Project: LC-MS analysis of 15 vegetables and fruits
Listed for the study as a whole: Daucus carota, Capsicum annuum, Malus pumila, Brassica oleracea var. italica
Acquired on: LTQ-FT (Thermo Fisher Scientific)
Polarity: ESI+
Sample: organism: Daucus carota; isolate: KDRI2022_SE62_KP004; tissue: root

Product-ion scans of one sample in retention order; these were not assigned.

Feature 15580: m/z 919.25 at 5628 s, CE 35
MZ 287.00 i 100.0
MZ 288.05 i 29.6
MZ 526.77 i 1.2
MZ 625.62 i 1.1
MZ 631.59 i 1.1
MZ 803.64 i 1.5
MZ 859.34 i 1.7

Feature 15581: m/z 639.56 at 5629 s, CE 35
MZ 204.95 i 10.3
MZ 207.55 i 17.3
MZ 219.10 i 5.3
MZ 229.79 i 12.2
MZ 232.96 i 9.7
MZ 259.29 i 6.0
MZ 288.84 i 5.6
MZ 295.02 i 6.0
MZ 300.90 i 14.2
MZ 309.13 i 7.1
MZ 318.98 i 5.7
MZ 333.64 i 7.6
MZ 338.77 i 10.1
MZ 369.14 i 10.1
MZ 371.34 i 18.5
MZ 373.35 i 15.5
MZ 379.31 i 7.4
MZ 381.31 i 8.3
MZ 387.11 i 24.2
MZ 389.25 i 59.8
MZ 406.37 i 18.8
MZ 407.29 i 18.6
MZ 429.37 i 20.1
MZ 437.49 i 10.1
MZ 463.53 i 5.0
MZ 514.84 i 9.3
MZ 519.09 i 12.0
MZ 546.77 i 10.1
MZ 554.55 i 4.8
MZ 579.41 i 5.5
MZ 593.36 i 7.4
MZ 595.44 i 9.8
MZ 611.58 i 14.8
MZ 621.33 i 100.0
MZ 622.35 i 14.4
MZ 625.36 i 8.9

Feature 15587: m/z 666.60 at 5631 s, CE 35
MZ 212.77 i 9.4
MZ 296.86 i 8.8
MZ 311.37 i 10.8
MZ 323.31 i 15.0
MZ 349.12 i 8.5
MZ 359.37 i 8.1
MZ 373.22 i 9.9
MZ 387.22 i 11.6
MZ 406.79 i 13.3
MZ 417.21 i 11.2
MZ 419.55 i 11.5
MZ 420.51 i 12.1
MZ 428.29 i 14.8
MZ 449.15 i 23.2
MZ 453.48 i 11.0
MZ 479.79 i 14.5
MZ 507.43 i 17.2
MZ 508.39 i 10.3
MZ 521.05 i 8.7
MZ 526.04 i 11.5
MZ 529.01 i 15.3
MZ 538.98 i 12.8
MZ 547.38 i 10.9
MZ 579.47 i 16.0
MZ 597.08 i 21.8
MZ 605.36 i 10.5
MZ 606.81 i 14.8
MZ 607.50 i 11.1
MZ 611.00 i 31.1
MZ 621.51 i 19.0
MZ 626.18 i 21.1
MZ 631.03 i 22.8
MZ 632.45 i 14.4
MZ 634.75 i 12.5
MZ 649.33 i 100.0
MZ 650.08 i 61.7

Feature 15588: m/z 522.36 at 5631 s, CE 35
MZ 183.93 i 28.3
MZ 308.56 i 2.2
MZ 328.33 i 1.1
MZ 330.71 i 1.1
MZ 337.44 i 1.4
MZ 339.29 i 1.1
MZ 378.30 i 1.3
MZ 455.44 i 1.0
MZ 462.23 i 1.3
MZ 476.31 i 1.1
MZ 490.73 i 1.2
MZ 504.40 i 100.0
MZ 505.13 i 1.1
MZ 505.78 i 1.0

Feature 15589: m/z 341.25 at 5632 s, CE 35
MZ 105.93 i 3.4
MZ 106.94 i 4.1
MZ 108.92 i 3.3
MZ 121.02 i 4.4
MZ 129.96 i 2.9
MZ 134.98 i 5.2
MZ 142.87 i 4.4
MZ 155.11 i 2.8
MZ 159.05 i 5.2
MZ 169.02 i 5.0
MZ 170.03 i 5.0
MZ 171.09 i 7.0
MZ 173.12 i 6.7
MZ 179.16 i 4.7
MZ 181.96 i 29.0
MZ 183.09 i 39.7
MZ 184.10 i 43.7
MZ 185.11 i 24.9
MZ 187.04 i 3.6
MZ 196.08 i 18.6
MZ 197.02 i 21.4
MZ 198.13 i 9.2
MZ 199.13 i 6.8
MZ 210.12 i 4.0
MZ 211.14 i 9.3
MZ 247.15 i 6.6
MZ 249.16 i 3.8
MZ 280.18 i 27.0
MZ 281.29 i 75.2
MZ 295.01 i 3.2
MZ 297.27 i 3.7
MZ 298.22 i 19.0
MZ 299.28 i 52.3
MZ 305.26 i 5.4
MZ 313.23 i 3.2
MZ 323.21 i 100.0

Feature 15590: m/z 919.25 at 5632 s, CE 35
MZ 287.06 i 100.0
MZ 288.12 i 31.3
MZ 493.38 i 1.8
MZ 788.38 i 1.8
MZ 829.68 i 1.2
MZ 891.26 i 1.3
MZ 901.21 i 2.5
MZ 902.25 i 2.3

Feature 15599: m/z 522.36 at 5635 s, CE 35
MZ 183.95 i 28.2
MZ 297.50 i 1.1
MZ 460.41 i 1.5
MZ 465.69 i 1.5
MZ 504.45 i 100.0
MZ 505.55 i 1.2

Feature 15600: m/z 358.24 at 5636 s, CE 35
MZ 116.89 i 2.0
MZ 121.97 i 15.0
MZ 122.98 i 4.5
MZ 129.00 i 1.8
MZ 130.97 i 3.9
MZ 140.97 i 1.3
MZ 142.99 i 10.7
MZ 144.24 i 1.4
MZ 145.23 i 2.5
MZ 147.02 i 4.4
MZ 147.96 i 2.9
MZ 155.07 i 2.1
MZ 157.02 i 2.4
MZ 158.90 i 19.0
MZ 169.01 i 1.6
MZ 170.99 i 6.9
MZ 181.09 i 2.0
MZ 183.04 i 2.2
MZ 184.20 i 1.2
MZ 185.19 i 2.2
MZ 186.93 i 1.0
MZ 194.99 i 3.9
MZ 197.13 i 1.5
MZ 199.09 i 1.9
MZ 251.30 i 2.6
MZ 269.18 i 1.7
MZ 270.08 i 1.5
MZ 280.31 i 2.5
MZ 287.20 i 5.9
MZ 298.30 i 47.2
MZ 316.22 i 100.0
MZ 317.04 i 3.4
MZ 326.40 i 2.6
MZ 330.40 i 3.2
MZ 340.18 i 11.1
MZ 341.18 i 1.4

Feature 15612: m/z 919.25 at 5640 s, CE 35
MZ 287.08 i 100.0

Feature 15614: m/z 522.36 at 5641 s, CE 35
MZ 184.02 i 32.3
MZ 270.50 i 1.1
MZ 298.26 i 1.2
MZ 325.47 i 1.2
MZ 353.22 i 1.1
MZ 428.79 i 1.0
MZ 464.45 i 1.0
MZ 504.39 i 100.0

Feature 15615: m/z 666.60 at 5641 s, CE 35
MZ 311.17 i 18.9
MZ 320.54 i 16.6
MZ 346.36 i 9.3
MZ 356.20 i 12.4
MZ 357.69 i 10.9
MZ 365.36 i 13.8
MZ 370.25 i 11.8
MZ 395.16 i 16.1
MZ 436.27 i 17.3
MZ 452.97 i 19.8
MZ 459.30 i 9.5
MZ 470.36 i 9.9
MZ 475.24 i 9.1
MZ 494.87 i 21.7
MZ 554.10 i 34.1
MZ 554.71 i 14.2
MZ 558.56 i 11.2
MZ 572.76 i 17.0
MZ 578.89 i 22.4
MZ 582.17 i 15.5
MZ 585.30 i 9.6
MZ 603.22 i 12.8
MZ 604.17 i 34.8
MZ 606.50 i 14.5
MZ 609.65 i 42.7
MZ 610.31 i 100.0
MZ 617.16 i 25.2
MZ 620.00 i 18.5
MZ 622.48 i 14.0
MZ 629.87 i 14.0
MZ 631.37 i 12.8
MZ 636.44 i 15.1
MZ 638.60 i 11.2
MZ 648.15 i 47.4
MZ 649.08 i 36.7
MZ 649.88 i 21.3

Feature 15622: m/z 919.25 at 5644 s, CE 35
MZ 287.01 i 100.0
